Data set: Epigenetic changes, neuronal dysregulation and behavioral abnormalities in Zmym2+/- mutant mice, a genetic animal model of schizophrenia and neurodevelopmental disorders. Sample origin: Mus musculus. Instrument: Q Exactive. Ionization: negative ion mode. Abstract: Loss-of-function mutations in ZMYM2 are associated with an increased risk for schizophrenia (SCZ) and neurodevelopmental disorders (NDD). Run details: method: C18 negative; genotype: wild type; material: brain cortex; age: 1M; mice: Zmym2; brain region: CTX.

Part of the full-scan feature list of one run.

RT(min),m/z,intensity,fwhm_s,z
0.09,126.964,5.0e5,2,-
0.12,212.055,3.4e5,2,-
0.13,212.106,5.4e5,3,-
0.13,126.964,5.4e5,6,-
0.16,212.042,4.5e5,1,-
0.20,212.052,2.7e5,2,-
0.20,212.095,2.4e5,4,-
0.21,212.109,3.0e5,5,-
0.22,126.964,5.6e5,3,-
0.22,145.963,3.3e5,2,-
0.23,212.058,2.8e5,3,-
0.25,213.072,4.6e5,3,-
0.25,212.052,3.1e5,2,-
0.25,212.046,2.9e5,3,-
0.26,212.043,6.5e5,3,-
0.26,212.109,3.5e5,2,-
0.26,126.964,5.9e5,4,-
0.29,212.105,4.2e5,2,-
0.31,212.083,1.3e6,9,-
0.31,108.022,6.3e5,4,1
0.31,212.061,4.6e5,5,-
0.32,212.101,3.0e5,2,-
0.33,212.107,2.9e5,2,-
0.33,214.080,5.3e5,2,-
0.34,94.981,4.1e5,6,-
0.34,103.920,7.0e5,2,-
0.34,107.036,3.4e5,1,-
0.35,180.912,5.3e5,13,-
0.35,248.900,2.5e5,13,-
0.35,152.917,2.3e5,13,-
0.36,88.988,6.2e5,3,-
0.36,146.962,3.4e5,4,-
0.37,187.905,4.1e5,12,-
0.41,146.962,3.2e5,1,-
0.42,87.925,5.6e5,13,-
0.42,231.894,5.4e5,11,-
0.42,118.942,2.9e5,10,-
0.42,72.993,2.8e5,12,-
0.42,172.991,1.9e6,12,-
0.42,208.937,3.7e5,13,-
0.42,121.029,3.1e5,19,-
0.42,162.970,2.9e5,14,-
0.42,181.937,2.7e5,10,-
0.42,186.929,2.6e5,10,-
0.42,216.909,2.5e5,10,-
0.42,183.913,2.3e5,11,-
0.44,140.986,6.8e5,7,-
0.45,103.920,6.4e5,2,-
0.45,157.970,2.5e5,11,-
0.45,88.988,6.8e5,3,-
0.46,89.024,6.5e5,5,-
0.47,146.962,3.5e5,3,-
0.47,178.965,2.8e5,14,-
0.47,98.956,8.3e5,2,-
0.48,180.981,1.3e6,14,-
0.48,122.976,7.2e5,14,-
0.48,103.920,6.5e5,2,-
0.48,152.986,3.6e5,14,-
0.48,87.008,3.1e5,15,-
0.48,140.986,7.5e5,7,-
0.48,226.986,3.7e5,13,1
0.48,117.019,3.2e5,14,-
0.48,198.991,2.8e5,13,-
0.49,88.988,6.5e5,7,-
0.52,181.925,2.9e5,3,-
0.52,120.945,2.4e5,4,-
0.53,306.939,2.1e6,3,1
0.53,164.935,1.5e6,4,1
0.53,288.936,1.3e6,3,1
0.53,130.984,1.1e6,4,1
0.53,136.940,1.0e6,4,1
0.53,114.989,7.1e5,4,1
0.53,156.963,7.0e5,4,1
0.53,159.979,6.7e5,5,1
0.53,191.946,6.6e5,14,-
0.53,244.964,6.0e5,3,1
0.53,305.926,5.2e5,3,-
0.53,244.897,5.1e5,3,-
0.53,302.952,4.6e5,4,1
0.53,225.926,4.4e5,3,-
0.53,148.950,3.9e5,4,1
0.53,322.941,3.3e5,3,1
0.53,261.954,3.2e5,3,1
0.53,217.878,2.7e5,3,-
0.54,286.974,7.6e5,3,1
0.54,172.994,5.7e5,5,-
0.54,146.962,4.8e5,6,-
0.54,188.971,4.4e5,16,-
0.54,278.915,4.2e5,3,1
0.54,402.916,2.3e5,3,1
0.54,174.956,2.2e6,16,1
0.54,303.964,3.6e5,3,1
0.54,270.943,3.0e5,3,-
0.54,149.937,2.5e5,4,-
0.55,175.968,1.8e6,4,-
0.55,208.961,5.1e5,4,-
0.55,177.966,2.5e5,4,-
0.56,186.970,3.6e5,2,-
0.56,259.078,4.4e5,2,1
0.56,232.922,4.1e5,4,1
0.57,162.940,3.6e5,2,-
0.57,243.956,2.7e5,5,-
0.57,324.092,2.4e5,2,-
0.57,230.075,2.6e5,2,-
0.57,294.953,8.2e5,2,1
0.57,186.929,5.0e5,4,-
0.57,362.941,3.8e5,2,-
0.57,156.975,2.3e5,4,-
0.57,308.969,2.3e5,3,-
0.58,226.966,1.9e6,2,1
0.58,225.099,1.2e6,5,-
0.58,140.980,3.8e5,3,-
0.58,164.947,3.7e5,3,-
0.58,240.981,3.5e5,3,-
0.58,254.917,3.4e5,2,-
0.58,242.939,3.2e5,2,-
0.58,392.930,3.1e5,2,-
0.58,197.963,2.5e5,3,-
0.58,265.950,2.3e5,3,-
0.58,378.915,8.6e5,2,1
0.58,394.889,8.6e5,2,1
0.58,310.927,7.2e5,2,1
0.58,307.102,6.9e5,4,1
0.58,262.918,3.2e5,4,-
0.58,330.906,3.1e5,4,-
0.58,293.086,2.8e5,4,-
0.58,102.957,2.5e5,4,-
0.58,433.873,2.4e5,3,-
0.58,462.876,2.2e5,2,-
0.59,145.949,1.0e6,6,-
0.59,286.864,6.6e5,6,-
0.59,270.890,6.5e5,5,-
0.59,281.924,4.8e5,3,-
0.59,410.864,4.1e5,3,-
0.59,349.911,3.9e5,2,-
0.59,326.901,3.5e5,2,-
0.59,381.859,3.3e5,5,-
0.59,517.835,3.0e5,2,-
0.59,408.904,3.0e5,2,-
0.59,202.903,2.9e5,6,-
0.59,213.937,2.8e5,4,-
0.59,242.943,2.6e5,6,-
0.59,478.851,2.3e5,2,-
0.59,365.885,5.0e5,4,-
0.59,365.034,4.4e5,4,-
0.59,346.880,3.6e5,5,-
0.59,449.847,2.9e5,4,-
0.59,516.982,2.8e5,4,-
0.59,278.892,2.7e5,6,-
0.59,438.813,2.6e5,5,-
0.59,601.796,2.4e5,2,-
0.60,241.091,1.4e6,5,1
0.60,131.082,9.5e5,6,-
0.60,297.898,4.2e5,5,-
0.60,349.060,3.0e5,3,-
0.60,281.073,2.7e5,4,-
0.60,533.809,2.7e5,3,-
0.60,325.053,2.4e5,4,-
0.60,229.059,7.6e5,5,-
0.60,263.097,6.6e5,5,-
0.60,788.768,4.9e5,4,-
0.60,704.806,4.8e5,4,-
0.60,448.995,4.6e5,4,-
0.60,381.008,4.5e5,4,-
0.60,532.956,3.7e5,4,-
0.60,433.021,3.6e5,4,-
0.60,477.001,3.5e5,4,-
0.60,600.943,3.3e5,4,-
0.60,536.883,3.0e5,4,-
0.60,354.852,2.8e5,5,-
0.60,768.867,2.2e5,3,-
0.61,492.975,3.1e5,4,-
0.61,560.963,2.8e5,4,-
0.61,112.981,2.6e5,3,-
0.61,393.040,3.0e5,4,-
0.61,297.047,2.5e5,4,-
0.61,684.905,2.4e5,4,-
0.62,552.857,1.2e6,4,1
0.62,468.896,8.9e5,4,-
0.62,334.919,4.1e5,5,-
0.62,464.969,4.0e5,4,-
0.62,384.935,3.8e5,5,-
0.62,409.014,3.3e5,4,-
0.62,147.067,2.7e5,4,-
0.62,548.930,2.4e5,4,-
0.62,316.947,1.9e6,5,1
0.62,636.818,1.3e6,4,-
0.62,720.780,1.2e6,4,1
0.62,804.742,1.0e6,4,-
0.62,806.740,3.7e5,4,-
0.62,821.717,2.9e5,4,-
0.62,265.937,6.1e5,5,-
0.62,834.731,5.2e5,3,-
0.62,638.817,3.1e5,4,-
0.62,628.950,2.3e5,4,-
0.62,672.764,2.2e5,4,-
0.62,576.936,2.2e5,4,-
0.63,400.909,1.7e6,5,-
0.63,666.808,1.2e6,4,-
0.63,818.757,4.5e5,4,-
